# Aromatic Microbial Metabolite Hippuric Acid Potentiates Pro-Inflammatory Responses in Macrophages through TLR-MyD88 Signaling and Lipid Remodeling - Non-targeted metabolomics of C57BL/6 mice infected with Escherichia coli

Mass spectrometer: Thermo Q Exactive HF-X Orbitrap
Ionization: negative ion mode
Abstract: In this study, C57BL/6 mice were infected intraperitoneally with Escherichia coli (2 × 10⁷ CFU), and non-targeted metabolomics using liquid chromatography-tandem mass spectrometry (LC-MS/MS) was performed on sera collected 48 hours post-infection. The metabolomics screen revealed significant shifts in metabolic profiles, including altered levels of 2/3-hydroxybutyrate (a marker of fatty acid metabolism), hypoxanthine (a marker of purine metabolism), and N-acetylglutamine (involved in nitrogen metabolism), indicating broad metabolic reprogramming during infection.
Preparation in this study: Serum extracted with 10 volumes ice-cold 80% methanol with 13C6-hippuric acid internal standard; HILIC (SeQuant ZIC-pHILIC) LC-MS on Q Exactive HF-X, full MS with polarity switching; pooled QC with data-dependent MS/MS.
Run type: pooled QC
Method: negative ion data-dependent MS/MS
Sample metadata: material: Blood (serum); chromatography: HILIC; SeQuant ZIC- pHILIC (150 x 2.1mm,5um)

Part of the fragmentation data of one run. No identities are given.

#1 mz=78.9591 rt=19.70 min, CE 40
56.473:1 63.032:1 78.959:100

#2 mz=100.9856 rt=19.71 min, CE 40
56.996:87 60.993:100 73.030:97

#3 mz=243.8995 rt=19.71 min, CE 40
61.988:100 197.907:25 243.900:40

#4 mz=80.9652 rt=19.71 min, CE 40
54.186:3 71.588:4 75.601:3 75.839:3 78.959:9 80.965:100

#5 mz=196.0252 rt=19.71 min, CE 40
116.928:4 117.929:9 135.008:9 160.893:7 177.895:100 178.905:11 181.002:24 196.025:12

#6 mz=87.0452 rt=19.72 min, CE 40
78.959:100 87.045:39

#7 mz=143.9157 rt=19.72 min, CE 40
68.068:20 75.158:21 99.926:100 112.240:19 113.271:20

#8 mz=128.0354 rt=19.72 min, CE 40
128.035:100

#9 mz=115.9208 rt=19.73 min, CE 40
92.882:7 99.926:44 104.900:7 115.921:100

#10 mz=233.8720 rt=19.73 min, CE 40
62.964:14 78.959:100 131.173:13

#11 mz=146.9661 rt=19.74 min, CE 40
50.936:7 61.988:100 71.029:9 75.883:9 113.099:9 121.917:8

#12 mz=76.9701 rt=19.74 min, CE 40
59.967:2 59.985:1 76.970:100

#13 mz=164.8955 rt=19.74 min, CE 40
74.991:4 121.030:25 147.893:5 149.010:59 164.896:100

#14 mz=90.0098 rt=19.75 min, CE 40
78.569:2 90.010:100

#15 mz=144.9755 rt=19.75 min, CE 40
59.770:87 62.733:100 67.207:84

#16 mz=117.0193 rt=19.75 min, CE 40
99.926:100

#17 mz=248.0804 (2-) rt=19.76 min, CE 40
51.163:7 52.876:8 60.231:7 61.988:35 63.295:9 72.247:7 78.112:8 104.445:9 184.002:73 248.081:100 380.299:9

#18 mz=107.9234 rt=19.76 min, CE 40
68.909:9 99.926:100 100.926:12

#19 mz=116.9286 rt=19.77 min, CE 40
100.926:100

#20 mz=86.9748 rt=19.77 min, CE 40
78.959:100

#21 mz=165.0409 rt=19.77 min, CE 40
74.991:9 91.022:5 121.030:43 147.893:13 149.009:100 150.033:4 165.042:19

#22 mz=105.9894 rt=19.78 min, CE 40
59.996:100 78.959:80

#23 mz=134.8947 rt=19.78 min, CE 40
93.035:5 134.895:100

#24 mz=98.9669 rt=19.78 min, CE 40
56.498:100

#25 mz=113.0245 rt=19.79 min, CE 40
50.507:4 68.996:100

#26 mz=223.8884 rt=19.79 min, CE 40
61.988:100 112.101:8 165.119:8

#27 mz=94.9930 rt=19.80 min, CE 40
76.970:100 94.993:4

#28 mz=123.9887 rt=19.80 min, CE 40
51.175:89 62.357:88 78.523:96 107.514:100

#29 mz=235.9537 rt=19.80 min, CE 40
61.988:97 87.092:10 126.886:12 189.851:17 206.127:12 221.151:100

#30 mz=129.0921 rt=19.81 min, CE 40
91.373:18 107.941:18 129.092:100

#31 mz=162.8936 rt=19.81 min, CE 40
61.988:3 101.024:2 115.920:2 116.921:50 133.066:10 145.891:7 147.082:3 162.894:100

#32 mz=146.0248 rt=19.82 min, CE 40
65.795:22 84.216:20 104.383:21 126.082:19 144.500:22 146.025:100

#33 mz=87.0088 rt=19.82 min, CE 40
75.683:4 78.959:100 87.008:4

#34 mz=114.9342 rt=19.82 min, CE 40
50.948:2 71.050:2 97.931:34 114.934:100

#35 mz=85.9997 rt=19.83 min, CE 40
55.003:4 56.857:4 62.545:4 63.965:4 86.000:100

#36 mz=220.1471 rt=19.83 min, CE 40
55.036:1 55.044:1 55.047:1 116.929:5 148.053:7 187.854:2 202.851:1 205.124:29 205.864:1 220.147:100

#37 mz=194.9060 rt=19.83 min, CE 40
116.929:3 117.928:10 135.009:10 153.019:5 160.893:8 177.895:100 178.904:12 181.002:39

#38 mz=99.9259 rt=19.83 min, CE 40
51.043:4 51.687:4 54.095:4 58.139:4 58.309:4 59.929:5 62.224:4 64.373:4 74.731:5 78.241:4 99.926:100

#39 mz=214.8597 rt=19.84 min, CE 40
90.924:6 114.934:33 116.929:39 184.053:4 197.857:100 197.877:6 214.860:76

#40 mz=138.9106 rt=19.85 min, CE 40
109.025:17 115.921:100 138.911:57

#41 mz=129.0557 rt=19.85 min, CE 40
50.132:80 50.747:79 51.296:82 58.280:79 73.146:93 85.209:100 99.726:79 110.238:82 124.447:82

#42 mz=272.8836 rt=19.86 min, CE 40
61.988:4 116.929:100 236.862:3 254.871:3 272.884:33

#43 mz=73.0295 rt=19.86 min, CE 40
63.948:3 73.030:100

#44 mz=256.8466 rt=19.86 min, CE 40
99.926:4 116.929:100 156.895:4

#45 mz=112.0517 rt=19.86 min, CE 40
53.240:14 66.569:17 101.132:19 112.052:100

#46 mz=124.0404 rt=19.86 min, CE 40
110.920:37 124.040:100

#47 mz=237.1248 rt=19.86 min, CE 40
56.074:34 115.921:57 116.928:91 142.925:36 159.894:100 160.892:51 165.194:40 185.102:39 194.907:82

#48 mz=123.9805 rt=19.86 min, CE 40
53.554:48 59.562:46 62.964:100 67.414:60 89.384:55 100.746:59

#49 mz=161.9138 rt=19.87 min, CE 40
115.921:100 161.914:17

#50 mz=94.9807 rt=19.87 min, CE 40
77.970:100

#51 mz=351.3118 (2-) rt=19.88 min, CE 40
61.247:8 62.964:13 78.959:15 116.929:100 117.929:13 123.804:8 154.244:11 172.375:10 304.271:10 342.308:52

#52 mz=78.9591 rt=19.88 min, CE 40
65.152:1 70.134:2 78.959:100

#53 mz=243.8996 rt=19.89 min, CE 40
61.988:100 151.914:3 197.907:25 243.900:33

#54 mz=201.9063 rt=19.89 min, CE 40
99.926:3 116.929:100

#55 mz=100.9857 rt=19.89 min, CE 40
64.038:100 80.091:87

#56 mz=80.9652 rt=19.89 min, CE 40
52.979:3 78.959:11 80.965:100

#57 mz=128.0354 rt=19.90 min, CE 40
69.209:29 70.005:29 101.937:30 117.296:27 128.035:100

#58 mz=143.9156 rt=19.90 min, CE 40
50.537:15 79.885:17 99.926:100 120.681:17 128.421:20

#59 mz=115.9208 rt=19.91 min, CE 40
60.846:7 62.026:6 70.330:6 99.926:40 115.921:100

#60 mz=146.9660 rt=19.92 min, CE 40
61.988:100 74.982:8 100.042:9 113.840:8

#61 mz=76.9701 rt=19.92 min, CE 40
59.967:2 59.985:1 76.970:100

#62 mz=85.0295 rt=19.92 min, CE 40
65.738:26 73.209:23 85.029:100

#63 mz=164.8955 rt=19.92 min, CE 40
74.991:6 91.022:5 121.029:28 147.893:7 149.009:68 164.896:100

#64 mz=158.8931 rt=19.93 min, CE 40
78.959:4 92.996:2 115.077:3 141.890:5 158.893:100

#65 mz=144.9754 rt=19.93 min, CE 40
61.883:80 64.533:100 90.271:84

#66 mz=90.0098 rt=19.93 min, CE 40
90.010:100

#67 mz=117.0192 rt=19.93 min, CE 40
99.926:100

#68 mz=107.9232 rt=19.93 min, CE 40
87.558:12 87.564:13 90.924:15 99.926:100 101.230:12

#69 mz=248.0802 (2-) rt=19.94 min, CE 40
61.988:57 62.755:7 63.266:8 67.941:7 83.576:7 84.545:8 102.140:8 176.994:12 184.002:100 184.504:17 248.080:88 408.368:7

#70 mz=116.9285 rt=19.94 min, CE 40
100.926:100

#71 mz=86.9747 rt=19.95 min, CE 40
60.835:6 61.628:5 76.004:5 78.959:100

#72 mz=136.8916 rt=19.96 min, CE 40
65.001:14 126.829:14 136.892:100

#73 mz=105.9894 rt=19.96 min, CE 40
58.510:18 59.996:100 59.999:16 69.352:17 78.959:78 81.629:20 94.849:16 95.469:17

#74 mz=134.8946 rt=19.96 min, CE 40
99.925:6 128.844:5 134.895:100

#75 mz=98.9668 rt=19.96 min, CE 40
63.253:89 83.065:100 89.706:84 93.258:93

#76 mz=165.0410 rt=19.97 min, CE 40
74.991:12 91.022:5 121.030:43 136.053:8 147.893:12 149.010:100 165.041:23

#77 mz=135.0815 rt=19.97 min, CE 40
99.926:31 109.942:24 135.082:100

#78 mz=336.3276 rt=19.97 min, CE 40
59.054:20 215.763:17 225.748:15 270.006:20 274.880:46 280.167:19 317.891:16 336.328:100

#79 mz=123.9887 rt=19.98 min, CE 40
77.297:78 79.397:73 80.975:89 95.741:84 113.823:100

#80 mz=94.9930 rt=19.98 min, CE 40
76.970:100

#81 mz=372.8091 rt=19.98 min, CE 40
116.929:100 140.766:7 354.796:12 362.567:8

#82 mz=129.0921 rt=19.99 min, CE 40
64.652:19 72.494:17 92.703:17 116.670:16 119.235:17 121.896:20 126.675:18 129.092:100

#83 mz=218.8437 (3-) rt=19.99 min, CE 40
54.793:13 54.797:11 116.928:11 118.918:15 186.854:100 201.850:42 204.864:46 218.846:42

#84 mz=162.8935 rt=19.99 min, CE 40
56.995:2 61.988:4 89.043:2 116.921:56 122.968:2 133.066:9 145.891:7 162.894:100

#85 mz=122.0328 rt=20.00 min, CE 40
56.918:80 61.263:89 76.361:88 93.079:89 112.083:100

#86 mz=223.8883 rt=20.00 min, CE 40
61.988:100 216.233:6

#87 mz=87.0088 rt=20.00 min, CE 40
78.959:100 83.241:7

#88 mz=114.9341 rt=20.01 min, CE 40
71.014:2 97.931:27 114.934:100

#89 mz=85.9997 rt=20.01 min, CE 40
58.783:5 75.156:4 82.078:4 86.000:100

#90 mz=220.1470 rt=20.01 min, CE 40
55.036:2 55.039:1 55.044:1 55.047:1 116.928:4 118.918:1 148.053:7 187.854:2 205.124:31 220.148:100

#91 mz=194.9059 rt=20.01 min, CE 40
116.928:4 117.929:10 135.008:13 153.019:7 160.892:9 177.895:100 178.904:15 181.002:46
